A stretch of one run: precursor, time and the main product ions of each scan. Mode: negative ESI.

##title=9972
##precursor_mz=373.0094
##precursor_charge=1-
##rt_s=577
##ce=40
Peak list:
352.984	1.000
264.244	0.873
248.996	0.854
126.931	0.729

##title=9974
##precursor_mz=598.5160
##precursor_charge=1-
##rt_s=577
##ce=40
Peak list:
218.641	1.000
61.987	0.909
218.616	0.153
585.299	0.123
54.303	0.122

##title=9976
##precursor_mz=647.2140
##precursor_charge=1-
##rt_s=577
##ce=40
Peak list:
78.958	1.000
307.999	0.832
102.956	0.379
238.931	0.364
267.232	0.315
110.975	0.290
351.988	0.252
268.236	0.245
326.008	0.244
224.852	0.237
497.492	0.235
332.357	0.219
91.977	0.211
593.707	0.200
209.183	0.200
455.213	0.196
131.149	0.182
124.954	0.176

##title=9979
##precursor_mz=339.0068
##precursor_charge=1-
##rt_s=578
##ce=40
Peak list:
217.890	1.000
183.011	0.204
230.987	0.086
245.924	0.080
313.115	0.079

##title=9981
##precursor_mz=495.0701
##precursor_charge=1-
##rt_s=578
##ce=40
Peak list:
267.233	1.000
152.995	0.107
78.958	0.055
227.032	0.025
55.030	0.021

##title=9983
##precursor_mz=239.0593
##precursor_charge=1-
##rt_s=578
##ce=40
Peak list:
223.028	1.000
102.956	0.375
218.851	0.189
218.874	0.136
91.021	0.070
74.989	0.054
149.009	0.047
218.830	0.046
77.085	0.035

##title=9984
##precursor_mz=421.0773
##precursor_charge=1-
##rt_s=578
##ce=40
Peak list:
253.217	1.000
78.958	0.181
152.995	0.170
167.010	0.077
110.984	0.067
218.855	0.026
185.021	0.024
254.221	0.022

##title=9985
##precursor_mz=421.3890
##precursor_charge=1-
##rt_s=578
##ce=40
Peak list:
253.217	1.000
152.995	0.173
78.958	0.161
167.010	0.088
110.984	0.064
254.220	0.055
185.021	0.023

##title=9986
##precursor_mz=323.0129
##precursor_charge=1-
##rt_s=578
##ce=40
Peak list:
217.789	1.000
217.763	0.169
302.984	0.109
198.999	0.105
178.991	0.104
149.133	0.090
79.012	0.076

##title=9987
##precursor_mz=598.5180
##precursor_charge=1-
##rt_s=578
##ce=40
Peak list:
61.987	1.000
217.780	0.470
78.958	0.116
152.995	0.100
172.972	0.092
217.822	0.088

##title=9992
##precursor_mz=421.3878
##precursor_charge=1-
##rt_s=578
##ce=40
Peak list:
253.217	1.000
152.995	0.241
78.958	0.185
167.010	0.086
254.220	0.071
110.984	0.069
185.021	0.026

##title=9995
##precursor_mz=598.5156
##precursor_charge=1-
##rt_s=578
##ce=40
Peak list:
61.987	1.000
219.039	0.841
219.013	0.279
584.045	0.161
78.958	0.146
559.499	0.140
81.965	0.126
240.201	0.121

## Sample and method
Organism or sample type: Edwardsiella tarda
MS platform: Agilent 6470A
Run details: strain: ATCC 15947; time: 5 h; treatment: exogenous L-arginine; medium: M9 minimal medium; material: Bacterial cells; sample source: Wild-type
Title: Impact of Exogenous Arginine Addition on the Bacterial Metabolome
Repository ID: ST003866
